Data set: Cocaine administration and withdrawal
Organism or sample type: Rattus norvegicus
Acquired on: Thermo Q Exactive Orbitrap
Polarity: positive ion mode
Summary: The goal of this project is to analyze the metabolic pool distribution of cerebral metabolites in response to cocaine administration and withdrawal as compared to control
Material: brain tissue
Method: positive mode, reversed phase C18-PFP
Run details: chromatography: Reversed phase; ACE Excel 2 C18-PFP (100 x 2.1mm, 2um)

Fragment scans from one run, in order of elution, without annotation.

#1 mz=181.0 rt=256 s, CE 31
134.1:100 133.1:65 149.0:46 135.2:20 163.2:9 132.3:5 162.1:5 161.0:2 164.1:1 138.2:1

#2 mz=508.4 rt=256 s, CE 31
497.0:100 305.9:5 320.6:4 349.8:4 497.9:3 251.6:3 291.3:3 335.2:2 295.4:2 229.6:2 364.4:2 273.6:2 329.6:2 314.8:2 221.0:2 276.6:2 317.6:2 243.0:2 473.4:2 300.1:2 378.9:1 491.2:1 285.5:1 488.0:1 265.1:1 467.2:1 199.0:1 358.7:1

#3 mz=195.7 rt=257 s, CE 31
164.0:100 163.2:25 178.1:13 177.1:10 151.0:4 167.1:4 134.1:4 89.1:3 149.0:3 135.2:3 150.1:3 154.2:3 133.1:3 179.1:3 139.2:3 137.3:3 181.6:2 153.1:1 138.1:1 168.2:1 123.1:1 152.1:1 136.3:1 165.0:1

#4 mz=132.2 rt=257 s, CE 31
86.2:100

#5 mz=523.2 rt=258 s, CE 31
511.7:100 320.6:5 335.3:5 251.7:5 229.7:4 295.5:4 349.8:4 221.1:4 305.9:3 291.2:3 488.1:3 273.6:3 329.5:3 364.5:3 482.3:2 300.2:2 317.6:2 177.1:2 379.0:2 393.7:2 265.0:2 506.0:2 285.6:2 243.1:2 502.5:2 270.9:2 513.3:2 314.9:2

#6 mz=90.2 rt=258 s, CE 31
72.1:100 62.0:74 61.1:16 73.2:7 58.1:6 90.1:3 57.3:2

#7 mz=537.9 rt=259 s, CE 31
526.4:100 320.4:7 251.6:5 273.6:5 221.3:5 335.1:5 305.8:4 229.5:4 502.7:4 520.6:3 349.7:3 295.5:3 364.4:3 317.5:3 497.0:3 511.8:3 379.1:3 314.9:3 517.2:2 329.5:2 177.1:2 199.2:2 300.0:2 243.0:2 291.0:2 519.6:2 285.4:2 344.1:2

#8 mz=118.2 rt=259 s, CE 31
72.1:100 57.2:2 85.0:2 100.0:1

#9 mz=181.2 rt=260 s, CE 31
134.1:100 135.1:93 163.1:64 133.1:53 149.0:43 107.2:13 145.1:12 139.2:10 95.2:10 121.1:8 123.2:6 162.1:5 136.1:5 164.1:5 153.2:5 132.2:4 137.2:3 125.1:3 161.0:2 119.2:2 109.2:2 81.2:2 138.3:1 152.2:1

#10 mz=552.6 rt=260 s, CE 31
541.0:100 349.7:7 320.4:6 221.1:6 305.8:6 517.4:6 273.7:6 532.0:5 251.5:5 335.1:5 364.5:5 295.6:5 229.6:4 291.2:4 511.5:4 243.0:4 265.3:3 534.5:3 270.9:3 317.5:3 300.1:3 199.1:3 393.8:3 177.0:3 314.7:2 379.0:2 526.4:2 207.6:2

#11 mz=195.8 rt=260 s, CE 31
164.0:100 163.2:17 177.1:11 178.1:10 167.1:7 179.2:5 151.1:4 154.1:3 149.1:3 133.2:3 135.2:3 134.1:2 168.1:2 150.3:2 137.1:2 89.1:2 181.8:2 153.1:1 139.1:1 166.1:1

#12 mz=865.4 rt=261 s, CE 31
815.6:100 811.3:66 796.3:36 838.7:29 795.7:21 763.3:17 757.1:15 745.4:15 691.4:13 839.6:12 523.4:10 833.9:8 503.3:7 542.3:7 631.5:7 840.5:6 856.5:6 532.9:6 806.6:5 746.4:5 720.1:5 785.0:5 594.3:5 814.7:4 581.4:4 786.6:4 714.6:4 524.5:4

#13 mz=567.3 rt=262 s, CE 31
555.7:100 546.8:9 335.2:9 251.7:9 273.6:8 229.6:8 221.1:8 291.2:7 532.2:7 320.4:6 305.8:6 300.1:5 295.8:5 285.5:5 349.7:4 364.4:4 265.0:4 525.9:3 199.2:3 339.5:3 177.0:3 393.8:3 243.2:3 379.2:3 549.3:3 541.0:3 408.3:3 317.5:3

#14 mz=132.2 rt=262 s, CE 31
86.2:100

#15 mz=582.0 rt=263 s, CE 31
570.4:100 349.8:11 320.5:10 561.5:9 546.7:9 221.1:9 229.6:8 305.8:8 251.7:8 295.6:8 335.3:8 317.5:7 273.5:7 291.2:7 243.1:6 379.0:5 300.2:5 393.8:5 265.0:5 314.8:5 276.6:5 364.3:5 199.2:4 270.8:4 541.1:3 555.6:3 177.0:3 309.1:3

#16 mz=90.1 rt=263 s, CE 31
72.1:100 62.1:38 61.4:34 60.5:9 73.1:7 90.1:2 57.0:2 58.1:1

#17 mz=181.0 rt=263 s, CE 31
134.1:100 133.1:63 148.9:23 135.1:22 163.1:10 132.3:6 162.1:5 161.0:3 139.2:1 164.2:1

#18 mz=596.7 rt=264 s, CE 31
585.1:100 561.4:12 273.6:12 305.8:11 320.6:11 295.5:11 221.0:10 251.5:10 229.6:9 291.1:8 199.1:8 576.1:8 335.2:8 243.1:7 349.6:6 317.6:6 285.6:6 379.0:5 364.4:5 300.0:5 270.8:4 525.9:4 265.0:4 207.5:4 547.0:4 315.0:4 578.7:4 540.5:3

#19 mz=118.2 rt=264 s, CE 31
72.1:100

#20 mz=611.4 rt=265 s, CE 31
599.7:100 591.0:18 576.1:16 251.7:15 305.8:14 273.6:14 349.8:14 229.7:14 320.5:13 335.2:13 221.1:12 295.5:11 364.3:11 291.1:10 285.6:9 265.1:9 585.2:9 199.1:9 243.1:8 379.2:8 570.0:7 300.2:6 270.8:6 314.8:6 256.2:5 393.6:5 355.1:5 361.6:5

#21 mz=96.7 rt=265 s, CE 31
69.1:100 55.1:92 79.2:80 68.0:12 80.1:4 63.9:3 57.2:3 67.2:3

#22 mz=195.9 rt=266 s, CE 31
164.0:100 163.2:16 178.1:13 177.1:12 151.1:7 150.1:4 179.0:4 154.1:4 167.1:4 149.1:3 135.2:3 89.1:3 168.1:2 137.1:2 153.0:2 134.2:2 152.1:2 181.9:2 133.1:2 166.3:1 136.2:1 70.2:1 138.2:1 165.0:1

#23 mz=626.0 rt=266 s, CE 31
614.3:100 605.4:28 251.6:24 320.5:23 221.1:22 273.5:21 590.7:19 305.8:17 364.4:17 295.5:16 584.6:15 229.8:14 300.2:14 349.7:14 335.1:12 317.6:12 599.8:11 265.1:11 199.1:11 291.2:10 285.4:10 608.2:10 243.1:9 309.0:8 540.5:8 256.2:8 569.9:7 329.5:7

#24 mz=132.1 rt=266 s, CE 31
86.2:100

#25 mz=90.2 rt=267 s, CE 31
72.0:100 62.1:67 61.2:20 73.2:6 58.2:4 90.0:3 57.2:2 74.4:2 60.0:2 59.1:1 82.9:1

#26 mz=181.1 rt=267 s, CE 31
134.1:100 133.1:59 149.0:43 135.1:25 163.1:8 132.3:5 162.0:4 161.0:2 136.1:2 164.0:2 153.2:1

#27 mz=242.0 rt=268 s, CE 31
225.1:100

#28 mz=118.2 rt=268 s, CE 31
72.1:100 100.1:1

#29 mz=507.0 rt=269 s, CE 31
460.0:100 489.4:99 488.5:79 491.0:69 189.9:66 494.3:58 495.5:52 447.2:50 475.3:46 493.4:44 331.2:43 463.2:37 461.0:37 386.6:32 490.2:29 385.3:28 402.3:28 445.4:28 284.1:26 469.5:25 465.2:25 479.1:25 449.4:25 501.0:24 444.2:24 442.5:24 338.4:23 478.4:23

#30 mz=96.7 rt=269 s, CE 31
55.2:100 79.1:75 69.2:64 68.6:21 67.2:10
